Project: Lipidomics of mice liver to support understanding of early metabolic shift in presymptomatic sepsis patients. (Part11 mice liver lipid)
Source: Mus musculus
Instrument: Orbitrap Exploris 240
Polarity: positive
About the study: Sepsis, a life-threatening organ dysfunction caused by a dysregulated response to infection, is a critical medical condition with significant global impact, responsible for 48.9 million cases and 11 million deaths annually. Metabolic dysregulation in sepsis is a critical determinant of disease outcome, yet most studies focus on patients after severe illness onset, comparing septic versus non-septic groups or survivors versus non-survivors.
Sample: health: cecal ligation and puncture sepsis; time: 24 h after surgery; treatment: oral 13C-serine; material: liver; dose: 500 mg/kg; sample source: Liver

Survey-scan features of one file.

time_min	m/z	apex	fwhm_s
15.81	951.820	8.9e5	5
15.81	936.801	5.6e5	5
15.81	637.017	1.9e5	3
15.81	272.945	1.7e5	26
15.81	533.280	1.6e5	53
15.81	1017.726	1.4e5	5
15.82	900.799	9.7e5	7
15.82	986.816	9.6e5	4
15.82	865.669	6.1e5	6
15.82	998.815	3.2e5	4
15.82	989.834	1.4e5	5
15.82	985.797	1.3e5	3
15.82	1144.368	1.2e5	3
15.84	849.694	9.9e5	6
15.84	975.742	9.5e5	4
15.84	991.716	7.3e5	5
15.84	1026.848	6.0e5	4
15.84	1012.833	3.0e5	4
15.85	886.786	3.6e5	6
15.85	1277.354	1.9e5	3
15.85	662.497	1.4e5	26
15.85	724.042	1.3e5	12
15.85	798.594	1.3e5	4
15.85	836.958	1.3e5	11
15.85	656.401	1.2e5	34
15.86	912.801	1.0e6	7
15.86	818.723	5.4e5	9
15.86	839.656	1.8e5	3
15.86	774.565	1.7e5	9
15.86	701.526	1.6e5	7
15.86	382.316	1.5e5	32
15.86	1276.353	1.5e5	3
15.87	989.783	1.0e6	4
15.87	989.284	4.7e5	3
15.87	874.784	3.5e5	9
15.87	868.738	3.5e5	3
15.87	823.678	3.0e5	9
15.87	911.784	2.4e5	5
15.87	731.536	1.5e5	8
15.87	860.770	1.5e5	7
15.87	910.663	1.2e5	14
15.88	778.913	1.9e5	7
15.88	686.440	1.5e5	47
15.88	733.545	1.5e5	9
15.88	414.868	1.2e5	47
15.89	937.802	3.9e5	9
15.90	616.463	2.2e5	17
15.90	882.755	2.2e5	3
15.90	730.539	1.7e5	8
15.90	811.102	1.7e5	22
15.90	394.353	1.3e5	62
15.91	203.086	5.6e5	6
15.91	741.653	3.1e5	11
15.91	908.770	2.6e5	3
15.91	754.692	2.3e5	10
15.91	817.608	2.1e5	8
15.91	732.545	2.0e5	15
15.91	1034.677	1.9e5	13
15.91	701.192	1.7e5	10
15.91	784.720	1.7e5	7
15.91	565.353	1.6e5	8
15.91	690.501	1.6e5	10
15.91	818.596	1.4e5	5
15.91	810.755	1.3e5	3
15.91	585.443	1.3e5	13
15.92	961.797	5.4e5	4
15.92	770.706	3.1e5	7
15.92	727.645	2.5e5	5
15.92	726.643	2.5e5	8
15.92	660.489	2.4e5	10
15.92	994.725	2.2e5	7
15.92	495.428	1.8e5	4
15.92	624.138	1.7e5	11
15.92	936.568	1.5e5	19
15.92	807.727	1.5e5	5
15.92	759.901	1.5e5	7
15.92	672.410	1.4e5	19
15.94	810.601	3.1e5	4
15.94	934.785	2.6e5	3
15.94	781.580	2.2e5	13
15.94	739.887	1.7e5	10
15.94	665.498	1.6e5	7
15.94	362.927	1.5e5	14
15.95	731.536	2.2e5	3
15.95	720.537	2.2e5	13
15.95	790.586	2.1e5	14
15.95	769.564	1.6e5	11
15.95	243.942	1.4e5	40
15.95	806.724	1.4e5	8
15.96	832.739	2.2e5	3
15.96	1007.724	1.2e5	9
15.97	681.845	1.3e5	5
15.98	757.556	1.3e5	9
15.99	858.754	6.3e5	4
15.99	914.816	3.4e5	5
15.99	879.685	2.2e5	3
16.00	1026.293	4.9e5	3
16.00	863.710	3.4e5	5
16.00	849.694	1.2e5	3
16.00	901.804	1.2e5	4
16.01	884.769	4.1e5	5
16.01	889.725	3.0e5	4
16.02	996.801	2.0e5	3
16.03	1017.731	1.4e5	3
16.05	908.770	1.7e5	4
16.05	332.331	1.7e5	9
16.05	984.727	1.6e5	7
16.05	868.643	1.4e5	7
16.05	687.505	1.3e5	5
16.05	684.203	1.3e5	9
16.05	294.939	1.3e5	11
16.05	820.499	1.2e5	9
16.06	910.785	2.6e5	4
16.06	986.704	1.8e5	5
16.06	798.262	1.7e5	9
16.06	759.901	1.6e5	7
16.06	304.896	1.6e5	28
16.06	459.362	1.5e5	5
16.06	672.492	1.4e5	3
16.06	955.766	1.3e5	7
16.06	350.254	1.2e5	9
16.07	937.797	5.5e5	5
16.07	768.708	5.1e5	6
16.07	900.783	4.7e5	3
16.07	824.770	3.9e5	6
16.07	959.686	1.4e5	3
16.07	535.335	1.2e5	9
16.08	1006.873	2.0e5	7
16.08	795.726	2.0e5	6
16.08	863.790	1.6e5	3
16.08	992.861	1.5e5	5
16.08	992.738	1.5e5	10
16.08	1019.745	1.3e5	3
16.09	934.786	2.4e5	6
16.09	955.709	1.5e5	8
16.09	939.744	1.3e5	3
16.10	820.738	9.0e5	7
16.10	825.695	5.7e5	4
16.10	877.802	3.0e5	3
16.10	841.668	2.4e5	3
16.10	722.583	1.9e5	7
16.10	840.122	1.9e5	7
16.10	721.208	1.4e5	3
16.10	607.458	1.2e5	11
16.11	587.367	1.2e5	12
16.12	888.801	1.2e6	5
16.12	850.784	1.9e5	11
16.13	1063.301	5.5e5	3
16.13	796.583	2.3e5	7
16.13	822.747	2.0e5	6
16.14	977.758	5.8e5	4
16.14	720.875	4.0e5	5
16.14	794.724	3.2e5	10
16.14	750.556	2.3e5	3
16.14	572.437	2.2e5	95
16.14	514.395	1.8e5	94
16.14	609.380	1.8e5	6
16.14	214.090	1.8e5	315
16.14	810.754	1.7e5	14
16.14	483.408	1.5e5	28
16.14	540.410	1.4e5	13
16.16	913.797	8.0e5	5
16.16	962.703	4.9e5	5
16.16	935.683	4.6e5	5
16.16	886.785	4.6e5	3
16.16	1000.831	4.4e5	3
16.16	682.180	3.4e5	6
16.16	1028.864	3.4e5	5
16.16	839.624	2.3e5	12
16.16	672.490	2.2e5	5
16.16	764.571	2.2e5	7
16.16	432.281	2.1e5	9
16.16	218.195	2.1e5	3
16.16	746.215	2.0e5	6
16.16	354.285	2.0e5	7
16.16	533.280	1.8e5	12
16.16	543.340	1.8e5	12
16.16	521.829	1.7e5	7
16.16	224.956	1.6e5	24
16.16	549.507	1.5e5	13
16.16	408.368	1.5e5	32
16.16	464.374	1.4e5	15
16.16	744.452	1.3e5	46
16.17	1029.867	4.8e5	3
16.17	993.733	4.7e5	5
16.17	484.385	3.0e5	9
16.17	1014.848	2.7e5	4
16.17	681.485	2.6e5	5
16.17	800.585	2.5e5	7
16.17	776.572	2.4e5	4
16.17	227.449	2.3e5	5
16.17	781.582	2.2e5	14
16.17	759.568	2.2e5	30
16.17	283.175	2.0e5	89
16.17	643.484	1.9e5	9
16.17	716.437	1.9e5	87
16.17	658.511	1.6e5	40
16.17	724.537	1.6e5	8
16.17	371.101	1.4e5	105
16.17	728.535	1.4e5	8
16.18	714.618	9.2e5	5
16.18	203.086	7.4e5	5
16.18	782.082	3.5e5	6
16.18	968.860	3.4e5	6
16.18	753.558	2.9e5	5
16.18	745.547	2.9e5	6
16.18	770.065	2.7e5	3
16.18	731.536	2.1e5	5
16.18	540.447	2.0e5	83
16.18	752.562	2.0e5	8
16.18	694.519	2.0e5	11
16.18	730.534	1.5e5	10
16.19	700.596	3.1e5	32
16.19	558.422	2.1e5	71
16.19	779.249	1.7e5	5
16.19	662.497	1.6e5	9
16.20	735.547	3.7e5	3
16.20	719.574	1.7e5	3
16.21	990.848	5.4e5	9
16.21	917.700	3.2e5	4
16.21	838.785	3.1e5	9
16.21	910.785	2.7e5	3
16.21	963.815	2.3e5	4
16.21	787.678	2.2e5	5
16.21	995.744	2.1e5	7
16.22	1004.864	1.1e6	8
16.22	782.723	4.3e5	9
16.22	975.819	3.4e5	10
16.22	1426.392	1.6e5	3
16.23	976.831	5.9e5	9
16.23	979.775	2.2e5	7
16.24	969.731	1.3e6	7
16.24	1100.812	6.1e5	4
16.24	1100.312	2.7e5	4
16.27	860.770	8.8e5	5
16.27	865.725	5.6e5	4
16.27	881.699	2.8e5	4
16.27	839.710	1.5e5	7
16.29	1006.874	5.8e5	11
16.29	971.739	5.5e5	10
16.29	992.861	2.8e5	13
16.30	886.786	8.2e5	5
16.30	955.767	6.5e5	9
16.30	891.741	4.1e5	5
16.31	907.715	2.8e5	5
16.33	939.812	2.2e5	3
16.33	912.801	1.7e5	5
16.33	772.568	1.6e5	3
16.33	644.494	1.6e5	16
16.33	356.909	1.5e5	100
16.34	759.899	1.3e5	6
16.35	855.813	6.5e5	4
16.35	1137.322	2.6e5	3
16.35	899.874	2.3e5	3
16.35	1006.721	1.4e5	12
16.35	778.580	1.3e5	8
16.37	966.848	8.5e5	7
16.37	833.747	7.5e5	3
16.37	884.854	6.9e5	4
16.37	856.818	5.8e5	4
16.37	870.832	4.6e5	4
16.37	849.721	3.5e5	3
16.37	690.618	2.8e5	4
16.37	902.743	2.4e5	3
16.37	817.668	2.1e5	4
16.37	913.893	2.0e5	3
16.37	721.206	1.5e5	10
16.37	798.595	1.4e5	7
16.38	953.834	5.5e5	7
16.38	827.711	2.9e5	7
16.38	711.547	2.6e5	3
16.38	556.442	2.3e5	99
16.38	695.573	1.6e5	4
16.38	369.351	1.6e5	4
16.38	869.146	1.5e5	5
16.38	864.800	1.3e5	3
16.39	852.800	7.3e5	7
16.39	801.693	4.1e5	7
16.39	470.369	2.1e5	106
16.39	687.505	2.0e5	7
16.40	796.739	9.6e5	7
16.40	869.699	8.8e5	5
16.40	822.754	8.0e5	7
16.40	424.897	2.1e5	71
16.41	947.733	6.1e5	10
16.41	759.673	3.3e5	5
16.41	720.539	2.8e5	8
16.41	848.516	2.3e5	81
16.41	774.565	1.9e5	9
16.41	666.001	1.8e5	5
16.41	396.332	1.8e5	46
16.41	740.220	1.8e5	10
16.41	587.867	1.7e5	5
16.41	521.328	1.5e5	11
16.41	607.458	1.5e5	15
16.41	226.159	1.4e5	11
16.41	710.520	1.3e5	11
16.41	789.076	1.3e5	5
16.42	890.817	1.3e6	5
16.42	203.086	6.9e5	4
16.42	704.518	3.5e5	5
16.42	468.390	3.2e5	95
16.42	888.801	3.2e5	4
16.42	799.588	3.0e5	5
16.42	839.625	2.8e5	8
16.42	804.489	2.6e5	21
16.42	499.314	2.3e5	5
16.42	227.449	2.1e5	5
16.42	810.602	2.0e5	17
16.42	984.729	1.9e5	7
16.42	565.354	1.9e5	10
16.42	763.068	1.8e5	5
16.42	688.520	1.8e5	5
16.42	218.699	1.7e5	3
16.42	390.401	1.7e5	9
16.42	690.500	1.5e5	6
16.42	492.884	1.5e5	19
16.42	554.426	1.4e5	13
16.43	915.813	6.7e5	5
16.43	964.717	4.2e5	5
16.43	937.697	3.9e5	4
16.43	731.537	2.4e5	3
16.43	656.401	2.2e5	7
16.43	724.042	2.0e5	23
16.43	992.738	2.0e5	9
16.43	584.473	1.9e5	7
16.43	406.121	1.7e5	8
16.43	600.468	1.6e5	81
16.43	927.187	1.6e5	6
16.43	602.448	1.6e5	31
16.43	520.333	1.6e5	10
16.43	753.559	1.5e5	7
16.43	571.461	1.4e5	15
16.44	927.819	1.2e6	5
16.44	970.876	3.2e5	4
16.44	710.395	2.4e5	19
16.44	740.553	2.4e5	11
16.44	750.553	2.2e5	7
16.44	973.757	1.9e5	12
16.44	751.554	1.9e5	2
16.44	662.497	1.5e5	5
16.44	837.286	1.3e5	7
16.45	968.860	3.8e5	13
16.45	709.516	2.5e5	3
16.45	798.261	2.3e5	9
16.45	701.525	2.3e5	3
16.45	686.440	1.2e5	273
16.46	982.879	6.3e5	9
16.46	1174.830	3.5e5	3
16.47	933.780	1.5e5	8
16.50	977.836	1.4e5	5
16.50	981.791	1.2e5	5
16.51	971.748	3.4e5	4
16.51	956.776	2.7e5	4
16.51	930.763	2.0e5	3
16.51	1007.882	2.0e5	4
16.51	978.845	1.8e5	7
16.51	981.865	1.5e5	5
16.51	946.735	1.3e5	3
16.51	992.864	1.2e5	4
16.52	815.710	3.7e5	7
16.53	810.755	5.0e5	9
16.53	831.684	1.7e5	7
16.53	837.774	1.6e5	6
16.54	952.831	4.4e5	8
16.54	866.817	3.8e5	8
16.54	862.786	3.6e5	6
16.54	867.742	2.4e5	5
16.54	1008.893	2.0e5	7
16.54	841.726	1.4e5	7
16.54	883.715	1.4e5	5
16.55	687.548	3.5e5	5
16.55	957.788	2.0e5	8
16.56	888.802	6.5e5	5
16.56	893.757	3.8e5	5
16.56	671.574	2.8e5	4
16.56	945.868	2.5e5	5
16.56	1211.839	2.5e5	3
16.56	909.730	2.2e5	5
16.57	914.816	1.7e5	5
16.63	926.817	1.0e6	5
16.63	931.773	6.8e5	5
16.63	947.747	4.6e5	4
16.65	898.167	1.3e5	7
16.66	1248.849	2.5e5	4
16.66	624.138	1.4e5	8
16.66	272.944	1.4e5	110
16.66	604.791	1.2e5	11
16.67	855.741	1.2e6	5
16.67	892.831	4.9e5	5
16.67	723.534	3.5e5	9
16.67	811.601	1.6e5	6
16.67	745.547	1.4e5	5
16.67	856.304	1.4e5	9
16.67	943.845	1.3e5	6
16.69	944.864	1.3e6	5
16.69	824.770	1.3e6	5
16.69	880.833	8.9e5	5
16.69	829.725	7.3e5	5
16.69	871.715	4.8e5	5
